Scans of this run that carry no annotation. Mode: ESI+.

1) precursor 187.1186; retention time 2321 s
minor [up to 10%]: m/z 75.925 116.945
intermediate [10 to 40%]: m/z 87.937 101.964 117.956 118.966 128.962 130.067 143.069 158.094
dominant [over 40%]: m/z 59.933 60.939 100.957

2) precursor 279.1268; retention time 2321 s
minor [up to 10%]: m/z 57.073 65.041 77.039 93.035 95.007 121.028 122.996 128.063 129.068 133.017 153.065 154.076 170.028 171.038 173.051 183.033
dominant [over 40%]: m/z 149.023 201.046

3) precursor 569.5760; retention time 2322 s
intermediate [10 to 40%]: m/z 79.055 284.308
dominant [over 40%]: m/z 174.019 311.293 313.319 569.583

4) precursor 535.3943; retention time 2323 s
intermediate [10 to 40%]: m/z 291.186 291.215 363.248
dominant [over 40%]: m/z 535.395

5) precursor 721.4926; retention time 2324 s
intermediate [10 to 40%]: m/z 174.019 397.250
dominant [over 40%]: m/z 647.532 721.502

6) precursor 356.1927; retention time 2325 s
intermediate [10 to 40%]: m/z 73.030
dominant [over 40%]: m/z 132.991 267.987

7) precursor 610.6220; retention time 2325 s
minor [up to 10%]: m/z 73.049 147.071 207.032 250.959 281.287 281.307 282.270 299.301 309.325 310.302 310.318 311.289 326.973 341.020 356.067 356.083 371.105 384.943 400.945 400.968 415.027 415.047 489.058 565.545
intermediate [10 to 40%]: m/z 221.084 266.999 281.052 400.994 565.576
dominant [over 40%]: m/z 355.071

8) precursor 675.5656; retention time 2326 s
intermediate [10 to 40%]: m/z 307.185 523.499
dominant [over 40%]: m/z 675.575

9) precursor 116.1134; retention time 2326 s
minor [up to 10%]: m/z 68.051 71.067
intermediate [10 to 40%]: m/z 57.935 74.940
dominant [over 40%]: m/z 70.067

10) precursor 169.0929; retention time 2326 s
intermediate [10 to 40%]: m/z 65.043 123.089
dominant [over 40%]: m/z 89.042 115.051 115.060

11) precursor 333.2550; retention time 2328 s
minor [up to 10%]: m/z 92.059 98.985 240.269
intermediate [10 to 40%]: m/z 91.054 148.117 241.268
dominant [over 40%]: m/z 248.088 273.218

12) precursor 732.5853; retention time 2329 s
minor [up to 10%]: m/z 476.333 647.481
dominant [over 40%]: m/z 732.585

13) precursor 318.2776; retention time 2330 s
intermediate [10 to 40%]: m/z 61.032 175.012 256.263
dominant [over 40%]: m/z 282.263

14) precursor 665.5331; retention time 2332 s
dominant [over 40%]: m/z 435.240

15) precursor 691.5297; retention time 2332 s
intermediate [10 to 40%]: m/z 169.049
dominant [over 40%]: m/z 691.533

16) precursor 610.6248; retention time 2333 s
minor [up to 10%]: m/z 73.051 250.959 265.011 266.989 295.104 299.302 309.315 400.977
intermediate [10 to 40%]: m/z 221.082 267.001 281.047 281.300 282.285 310.312 311.301 400.986 415.033 565.549 565.589
dominant [over 40%]: m/z 355.072

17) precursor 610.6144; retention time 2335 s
minor [up to 10%]: m/z 73.048 147.067 250.970 250.977 281.294 282.275 282.290 299.295 299.314 309.326 311.308 326.955 326.978 327.322 356.056 356.084 371.093 371.119 400.979 400.999 415.000 415.052 577.124
intermediate [10 to 40%]: m/z 221.085 267.003 281.049 310.312 384.955 415.035 565.589
dominant [over 40%]: m/z 355.071 565.561

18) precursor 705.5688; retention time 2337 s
minor [up to 10%]: m/z 164.924 283.268 338.304 356.302 356.319 620.844
intermediate [10 to 40%]: m/z 100.075 282.271 356.341
dominant [over 40%]: m/z 637.580 659.566

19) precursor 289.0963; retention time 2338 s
intermediate [10 to 40%]: m/z 128.069
dominant [over 40%]: m/z 184.884 204.065 206.859 219.878

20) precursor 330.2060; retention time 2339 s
minor [up to 10%]: m/z 80.949 102.090 124.088 131.086 166.101 169.085 186.108 207.129 254.241
intermediate [10 to 40%]: m/z 70.068 88.074 106.086 134.022 165.114 184.976 192.001 207.118 245.075 270.104 295.218
dominant [over 40%]: m/z 98.984 312.320 330.208

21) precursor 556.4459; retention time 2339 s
minor [up to 10%]: m/z 89.061 177.103 226.182 283.258
intermediate [10 to 40%]: m/z 133.083 199.132 311.295 327.207 371.237 471.336 539.435
dominant [over 40%]: m/z 371.213 556.444

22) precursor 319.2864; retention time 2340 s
intermediate [10 to 40%]: m/z 131.082
dominant [over 40%]: m/z 80.951 107.966 157.047 173.090 213.114

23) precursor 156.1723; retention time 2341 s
intermediate [10 to 40%]: m/z 50.019 56.053 86.058 127.061
dominant [over 40%]: m/z 70.069 78.035 84.082 128.065 156.174

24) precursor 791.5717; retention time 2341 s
intermediate [10 to 40%]: m/z 315.143 745.590
dominant [over 40%]: m/z 492.357 533.345 562.426 603.409 619.437 633.431 745.565 791.569

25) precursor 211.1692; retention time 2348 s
intermediate [10 to 40%]: m/z 70.062 70.068 72.045
dominant [over 40%]: m/z 140.050 167.064 183.098 184.084

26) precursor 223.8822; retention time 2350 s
minor [up to 10%]: m/z 51.941 53.041 59.052 67.934 82.069 133.011 135.092 150.030 208.053
intermediate [10 to 40%]: m/z 73.050 80.946 83.931 84.939 85.949 89.062 107.968 108.045 137.973 138.974 182.964 189.979 206.116 207.018 207.160 208.034
dominant [over 40%]: m/z 96.938 137.959 141.933 149.025 191.001 192.001

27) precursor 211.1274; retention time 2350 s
minor [up to 10%]: m/z 79.054
intermediate [10 to 40%]: m/z 70.074 182.080
dominant [over 40%]: m/z 194.072

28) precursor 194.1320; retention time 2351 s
minor [up to 10%]: m/z 51.030 55.023
intermediate [10 to 40%]: m/z 53.042 152.059
dominant [over 40%]: m/z 77.040 107.045 107.055 135.037 135.045

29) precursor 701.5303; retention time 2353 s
minor [up to 10%]: m/z 372.088
dominant [over 40%]: m/z 701.537

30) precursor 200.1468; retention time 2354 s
minor [up to 10%]: m/z 56.053 67.058 95.090 112.115
intermediate [10 to 40%]: m/z 55.056 69.073 72.086 81.032 83.079 84.049 85.025 86.069 86.101 126.090 138.090 140.106 154.088 156.089 182.089
dominant [over 40%]: m/z 70.068 84.084 154.158 182.121 184.112

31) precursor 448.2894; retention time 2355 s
minor [up to 10%]: m/z 150.035
intermediate [10 to 40%]: m/z 167.032
dominant [over 40%]: m/z 149.022 150.025

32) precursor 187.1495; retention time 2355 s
minor [up to 10%]: m/z 75.929 130.075 154.062 159.077
intermediate [10 to 40%]: m/z 60.941 76.929 87.930 101.964 116.955 117.957 130.061 141.984 143.075
dominant [over 40%]: m/z 59.933 100.956

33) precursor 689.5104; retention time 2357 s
intermediate [10 to 40%]: m/z 57.074 517.378
dominant [over 40%]: m/z 432.094 433.276 687.335

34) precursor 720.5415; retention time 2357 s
minor [up to 10%]: m/z 162.044
dominant [over 40%]: m/z 720.540

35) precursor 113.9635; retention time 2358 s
minor [up to 10%]: m/z 55.024 68.053
intermediate [10 to 40%]: m/z 55.056 55.936 57.937 58.030 69.008 69.073 70.067 79.057 80.052 86.065 96.082
dominant [over 40%]: m/z 72.939

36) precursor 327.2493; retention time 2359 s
minor [up to 10%]: m/z 90.978 168.052 187.030 227.083
intermediate [10 to 40%]: m/z 77.038 80.975 153.068 174.015 174.986 215.026 233.034 251.046
dominant [over 40%]: m/z 98.985 152.065

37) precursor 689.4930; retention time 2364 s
intermediate [10 to 40%]: m/z 447.304
dominant [over 40%]: m/z 689.497

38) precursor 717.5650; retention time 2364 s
minor [up to 10%]: m/z 80.946 461.338
dominant [over 40%]: m/z 717.558

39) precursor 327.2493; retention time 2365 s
minor [up to 10%]: m/z 77.035 128.060 139.051 151.059 153.066 168.045 168.058 233.037
intermediate [10 to 40%]: m/z 77.042 80.975 174.009 174.993 215.019 215.031 228.097
dominant [over 40%]: m/z 98.985 152.062 251.043

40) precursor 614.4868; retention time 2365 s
minor [up to 10%]: m/z 221.083
intermediate [10 to 40%]: m/z 73.048 222.097 223.084 268.987 282.054 357.052 359.060
dominant [over 40%]: m/z 356.064 482.353 614.478

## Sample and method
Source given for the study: vinegar
Instrument: Agilent 5977B,  TripleTOF5600
Sample: material: commercial vinegar
Title: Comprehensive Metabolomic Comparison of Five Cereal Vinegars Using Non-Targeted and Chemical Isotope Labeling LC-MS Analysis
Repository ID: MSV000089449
